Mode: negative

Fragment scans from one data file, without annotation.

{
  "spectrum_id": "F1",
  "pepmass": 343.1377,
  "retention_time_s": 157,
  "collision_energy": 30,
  "moz": [343.1385],
  "y": [100]
}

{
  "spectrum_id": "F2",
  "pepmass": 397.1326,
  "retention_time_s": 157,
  "moz": [397.1331],
  "y": [100]
}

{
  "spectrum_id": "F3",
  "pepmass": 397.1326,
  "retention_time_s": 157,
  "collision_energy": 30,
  "moz": [96.8585,72.8611],
  "y": [100,67]
}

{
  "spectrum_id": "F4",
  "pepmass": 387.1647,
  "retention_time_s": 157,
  "moz": [387.1651,325.0913,265.0697,326.0949,266.0727],
  "y": [100,26,4,4,1]
}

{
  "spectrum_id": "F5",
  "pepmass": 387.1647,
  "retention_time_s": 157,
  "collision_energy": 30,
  "moz": [387.1635,59.0117,96.8619,71.0114,207.0998],
  "y": [100,58,33,26,23]
}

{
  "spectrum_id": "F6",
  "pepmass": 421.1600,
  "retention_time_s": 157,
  "moz": [421.1603],
  "y": [100]
}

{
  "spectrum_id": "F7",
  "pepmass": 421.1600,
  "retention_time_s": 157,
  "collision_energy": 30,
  "moz": [96.8614,72.3895],
  "y": [100,65]
}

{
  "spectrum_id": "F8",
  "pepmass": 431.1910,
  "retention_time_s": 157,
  "moz": [431.1913,387.1651,397.1331,325.0913,388.1673,265.0697,398.1350,326.0949],
  "y": [100,36,11,9,5,2,1,1]
}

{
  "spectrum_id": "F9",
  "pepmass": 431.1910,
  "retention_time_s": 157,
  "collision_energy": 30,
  "moz": [431.1935,179.0529,96.8577,96.8643],
  "y": [100,71,67,43]
}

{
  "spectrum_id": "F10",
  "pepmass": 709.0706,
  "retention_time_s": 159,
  "moz": [709.0713],
  "y": [100]
}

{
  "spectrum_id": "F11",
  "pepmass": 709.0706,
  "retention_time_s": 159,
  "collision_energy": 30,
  "moz": [169.0103,300.9957,166.9952,123.0056,125.0214,450.9915],
  "y": [100,70,52,51,51,29]
}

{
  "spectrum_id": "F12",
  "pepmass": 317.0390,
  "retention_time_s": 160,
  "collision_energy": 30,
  "moz": [241.0330,169.0114,317.0389,125.0216],
  "y": [100,76,42,40]
}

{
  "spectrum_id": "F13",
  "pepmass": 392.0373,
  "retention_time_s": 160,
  "moz": [392.0379,307.0846,317.0390,308.0871,261.1325,309.0806],
  "y": [100,96,13,10,5,2]
}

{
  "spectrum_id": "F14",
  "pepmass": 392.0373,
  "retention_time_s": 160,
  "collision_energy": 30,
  "moz": [96.8611,72.1989],
  "y": [100,71]
}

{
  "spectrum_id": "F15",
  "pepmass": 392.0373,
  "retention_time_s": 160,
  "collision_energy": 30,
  "moz": [96.8579,72.4776],
  "y": [100,71]
}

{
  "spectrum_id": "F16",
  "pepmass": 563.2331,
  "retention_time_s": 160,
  "moz": [563.2333],
  "y": [100]
}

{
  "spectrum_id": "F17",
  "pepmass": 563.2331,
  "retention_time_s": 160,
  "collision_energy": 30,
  "moz": [517.2252,72.6681,96.8636],
  "y": [100,39,36]
}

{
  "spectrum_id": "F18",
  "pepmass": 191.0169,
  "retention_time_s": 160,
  "moz": [157.0478,191.0170,158.0507,165.0374,161.0423],
  "y": [100,62,6,2,2]
}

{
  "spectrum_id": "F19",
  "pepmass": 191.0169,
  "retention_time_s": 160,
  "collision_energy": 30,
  "moz": [102.9461,111.0059,85.0269,87.0060,146.9355,127.0369,93.0317,146.8957,162.8904,173.0428,191.0170,111.0419,87.9224],
  "y": [100,99,74,41,21,15,14,12,11,10,10,7,7]
}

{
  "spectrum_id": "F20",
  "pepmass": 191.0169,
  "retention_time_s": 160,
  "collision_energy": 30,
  "moz": [111.0059,102.9460,87.0061,85.0269,146.9353,191.0173,96.8572,149.0246,129.0163,96.8642,87.9227,59.0116,57.0325,146.8952,58.9565,162.8900],
  "y": [100,42,34,26,11,10,9,8,5,5,4,4,4,3,3,2]
}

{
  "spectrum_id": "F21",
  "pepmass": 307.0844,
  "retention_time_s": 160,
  "moz": [307.0846,157.0478,158.0507,165.0374,161.0423],
  "y": [100,23,1,1,1]
}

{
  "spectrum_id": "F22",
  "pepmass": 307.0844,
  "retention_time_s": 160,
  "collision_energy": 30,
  "moz": [307.0836,96.9572,227.1270,59.0117],
  "y": [100,55,23,14]
}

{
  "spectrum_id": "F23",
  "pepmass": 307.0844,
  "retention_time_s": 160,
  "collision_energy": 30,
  "moz": [307.0844,96.9575],
  "y": [100,45]
}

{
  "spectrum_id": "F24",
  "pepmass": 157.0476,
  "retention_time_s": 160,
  "moz": [157.0478],
  "y": [100]
}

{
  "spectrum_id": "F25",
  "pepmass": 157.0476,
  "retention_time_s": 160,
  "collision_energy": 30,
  "moz": [113.0580,157.0475],
  "y": [100,8]
}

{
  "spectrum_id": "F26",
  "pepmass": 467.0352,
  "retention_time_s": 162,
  "moz": [467.0356],
  "y": [100]
}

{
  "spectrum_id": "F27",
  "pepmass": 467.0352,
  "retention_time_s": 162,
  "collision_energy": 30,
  "moz": [467.0333,300.9970,391.0279,169.0111,125.0216,96.8583,275.0178],
  "y": [100,96,92,58,32,30,24]
}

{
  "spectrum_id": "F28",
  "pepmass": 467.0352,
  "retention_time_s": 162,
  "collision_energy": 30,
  "moz": [467.0338,300.9967,391.0277,96.8629],
  "y": [100,84,66,42]
}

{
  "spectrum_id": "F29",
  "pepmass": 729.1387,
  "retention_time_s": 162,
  "moz": [729.1400,726.1448,727.1408],
  "y": [100,6,3]
}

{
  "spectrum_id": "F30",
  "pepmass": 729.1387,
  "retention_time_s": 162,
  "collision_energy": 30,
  "moz": [96.8581,72.5922,125.0213],
  "y": [100,73,51]
}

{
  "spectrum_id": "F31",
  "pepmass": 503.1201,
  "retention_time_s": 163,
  "moz": [503.1202],
  "y": [100]
}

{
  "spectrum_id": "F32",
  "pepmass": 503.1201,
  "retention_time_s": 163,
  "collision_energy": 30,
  "moz": [96.8620,72.6059],
  "y": [100,70]
}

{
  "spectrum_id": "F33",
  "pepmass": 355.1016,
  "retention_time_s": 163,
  "moz": [355.1017],
  "y": [100]
}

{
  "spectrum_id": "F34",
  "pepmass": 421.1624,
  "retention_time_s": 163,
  "moz": [421.1624,355.1017,356.1042,357.1070],
  "y": [100,68,9,2]
}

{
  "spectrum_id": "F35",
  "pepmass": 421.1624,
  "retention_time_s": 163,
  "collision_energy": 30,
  "moz": [421.1605,96.8620,72.7337],
  "y": [100,45,34]
}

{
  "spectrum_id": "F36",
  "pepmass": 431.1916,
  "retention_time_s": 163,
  "moz": [431.1916,421.1624,355.1017,423.1582,422.1645,356.1042],
  "y": [100,10,7,2,2,1]
}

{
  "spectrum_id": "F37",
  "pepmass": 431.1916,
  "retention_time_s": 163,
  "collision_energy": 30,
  "moz": [96.8586,72.5944],
  "y": [100,52]
}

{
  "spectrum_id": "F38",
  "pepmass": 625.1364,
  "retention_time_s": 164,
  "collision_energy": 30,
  "moz": [96.8620,72.3281,300.0279],
  "y": [100,63,44]
}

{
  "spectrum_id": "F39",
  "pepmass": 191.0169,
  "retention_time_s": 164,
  "moz": [191.0170],
  "y": [100]
}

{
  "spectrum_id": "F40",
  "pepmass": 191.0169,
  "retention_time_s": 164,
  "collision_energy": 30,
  "moz": [111.0058,102.9461,87.0061,85.0268,146.9352,191.0177,87.9226,57.0325,129.0162,162.8904,96.8602],
  "y": [100,44,32,31,10,9,5,5,4,3,3]
}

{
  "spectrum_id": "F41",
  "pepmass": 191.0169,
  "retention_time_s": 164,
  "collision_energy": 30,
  "moz": [102.9460,111.0058,87.0061,85.0268,146.9357,87.9227,191.0172,96.8569,58.9568,146.8952,162.8905,96.8637,129.0165,57.0323],
  "y": [100,96,33,31,25,9,8,7,6,6,6,5,4,4]
}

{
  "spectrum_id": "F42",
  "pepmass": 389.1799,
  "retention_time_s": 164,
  "moz": [389.1801,385.1843],
  "y": [100,1]
}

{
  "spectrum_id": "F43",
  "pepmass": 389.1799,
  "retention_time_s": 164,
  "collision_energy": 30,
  "moz": [389.1789,96.8619,72.1744,59.0117],
  "y": [100,35,27,26]
}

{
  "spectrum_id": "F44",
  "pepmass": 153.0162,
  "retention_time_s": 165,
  "moz": [153.0163],
  "y": [100]
}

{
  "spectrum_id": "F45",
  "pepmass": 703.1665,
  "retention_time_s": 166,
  "moz": [466.0279,703.1672,467.0325,465.0207],
  "y": [100,22,20,3]
}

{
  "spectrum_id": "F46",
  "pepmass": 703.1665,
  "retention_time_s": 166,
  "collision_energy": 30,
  "moz": [96.8595,165.0164],
  "y": [100,48]
}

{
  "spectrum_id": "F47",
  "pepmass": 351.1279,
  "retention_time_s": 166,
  "moz": [351.1279],
  "y": [100]
}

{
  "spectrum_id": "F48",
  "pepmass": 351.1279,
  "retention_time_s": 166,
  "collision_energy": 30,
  "moz": [351.1270,101.0577,96.8616],
  "y": [100,69,66]
}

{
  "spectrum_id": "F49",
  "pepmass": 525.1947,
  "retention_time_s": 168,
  "moz": [367.1024,525.1953,368.1052],
  "y": [100,23,15]
}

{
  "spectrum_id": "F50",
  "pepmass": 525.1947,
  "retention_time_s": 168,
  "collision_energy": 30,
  "moz": [327.1220,167.0683],
  "y": [100,97]
}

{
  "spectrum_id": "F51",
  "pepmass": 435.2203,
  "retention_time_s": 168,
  "moz": [433.0403,435.2203,357.0370,321.0601],
  "y": [100,20,3,3]
}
